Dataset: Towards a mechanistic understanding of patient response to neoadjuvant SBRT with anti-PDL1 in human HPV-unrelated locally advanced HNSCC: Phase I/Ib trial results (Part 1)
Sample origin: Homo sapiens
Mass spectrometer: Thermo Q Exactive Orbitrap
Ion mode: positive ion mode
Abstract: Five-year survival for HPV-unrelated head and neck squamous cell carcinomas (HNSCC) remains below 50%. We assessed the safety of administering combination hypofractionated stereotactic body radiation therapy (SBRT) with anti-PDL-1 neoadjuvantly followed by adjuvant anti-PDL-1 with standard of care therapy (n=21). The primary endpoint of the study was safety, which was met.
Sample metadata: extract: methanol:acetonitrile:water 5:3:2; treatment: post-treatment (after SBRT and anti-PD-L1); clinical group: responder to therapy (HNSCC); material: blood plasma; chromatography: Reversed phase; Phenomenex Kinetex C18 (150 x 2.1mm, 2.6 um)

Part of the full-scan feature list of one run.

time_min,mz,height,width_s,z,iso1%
1.91,293.185,7.1e4,2,-,-
1.91,787.663,6.9e4,7,-,-
1.91,89.069,6.0e4,6,-,-
1.91,88.113,5.9e4,8,-,-
1.91,230.175,5.2e4,3,-,-
1.91,631.192,4.8e4,4,-,-
1.91,170.081,4.6e4,3,-,-
1.91,111.092,4.5e4,6,-,-
1.91,256.263,4.3e4,4,-,-
1.91,210.089,3.7e4,2,-,-
1.91,369.351,3.7e4,2,-,-
1.92,82.638,1.8e5,2,-,-
1.92,83.487,1.7e5,1,-,-
1.92,98.985,1.6e5,5,-,-
1.92,105.043,1.3e5,8,-,-
1.92,257.222,8.4e4,2,-,-
1.92,212.164,7.9e4,5,-,-
1.92,118.123,5.5e4,5,-,-
1.92,127.016,5.5e4,2,-,-
1.92,178.086,4.8e4,3,-,-
1.92,255.159,3.9e4,5,-,-
1.92,307.201,1.2e5,3,-,-
1.92,155.047,1.2e5,3,-,-
1.92,814.686,8.1e4,7,-,-
1.92,153.127,6.4e4,5,-,-
1.92,166.026,5.3e4,4,-,-
1.92,130.123,4.2e4,4,-,-
1.92,200.972,3.8e4,6,-,-
1.93,363.216,2.3e5,2,1,25
1.93,328.248,2.2e5,3,-,-
1.93,140.011,1.3e5,4,-,-
1.93,786.657,9.9e4,8,-,-
1.93,690.562,9.7e4,9,-,-
1.93,468.308,9.0e4,5,-,-
1.93,570.355,8.4e4,9,-,-
1.93,504.308,7.3e4,5,-,-
1.93,790.558,5.9e4,9,-,-
1.93,430.316,5.6e4,3,-,-
1.93,360.274,4.1e4,2,-,-
1.93,520.139,3.3e4,5,-,-
1.93,112.076,3.1e4,6,-,-
1.93,131.534,1.2e5,8,-,-
1.93,759.634,1.1e5,8,-,-
1.93,190.086,9.7e4,3,-,-
1.93,832.582,8.4e4,4,-,-
1.93,340.248,8.3e4,3,1,33
1.93,129.127,7.5e4,3,-,-
1.93,139.988,5.1e4,3,-,-
1.93,725.555,4.7e4,8,-,-
1.93,253.227,4.0e4,4,-,-
1.93,667.175,3.9e4,3,-,-
1.93,221.117,3.7e4,2,-,-
1.94,200.164,2.2e5,3,-,-
1.94,194.525,4.6e4,5,-,-
1.94,216.196,4.5e4,2,-,-
1.95,102.067,2.6e5,13,-,-
1.95,83.041,1.4e5,3,-,-
1.95,226.216,1.2e5,4,-,-
1.95,112.018,1.0e5,2,-,-
1.95,95.061,9.8e4,8,-,-
1.95,185.077,7.0e4,5,-,-
1.95,183.138,5.5e4,5,-,-
1.95,130.522,5.2e4,5,-,-
1.95,132.531,5.2e4,4,-,-
1.95,109.522,5.0e4,4,-,-
1.95,770.566,4.9e4,8,-,-
1.95,141.127,4.1e4,6,-,-
1.95,743.576,4.0e4,8,-,-
1.95,81.018,3.8e4,2,-,-
1.95,790.618,3.7e4,5,-,-
1.95,727.572,3.6e4,3,-,-
1.95,99.081,3.6e4,5,-,-
1.95,157.122,3.2e4,3,-,-
1.95,815.692,2.9e4,6,-,-
1.95,156.065,2.6e4,3,-,-
1.95,82.639,1.3e5,2,-,-
1.95,330.264,1.0e5,5,-,-
1.95,209.117,6.0e4,6,-,-
1.95,152.016,2.9e4,2,-,-
1.95,362.217,2.7e4,2,-,-
1.96,171.149,2.9e5,4,-,-
1.96,813.683,1.4e5,10,-,-
1.96,757.556,1.2e5,10,-,-
1.96,456.331,1.2e5,2,-,-
1.96,151.112,8.6e4,10,-,-
1.96,835.602,6.8e4,10,1,50
1.96,227.200,6.3e4,6,-,-
1.96,155.143,4.9e4,5,-,-
1.96,119.086,4.8e4,4,-,-
1.96,799.667,4.7e4,4,-,-
1.96,841.340,4.3e4,7,-,-
1.96,481.348,4.1e4,7,-,-
1.96,797.586,3.7e4,8,-,-
1.96,205.086,3.4e4,6,-,-
1.96,139.075,2.7e4,2,-,-
1.96,702.562,3.0e5,7,-,-
1.96,239.118,2.8e5,4,1,22
1.96,542.323,2.6e5,5,1,31
1.96,729.589,2.1e5,9,-,-
1.96,342.264,2.0e5,4,1,37
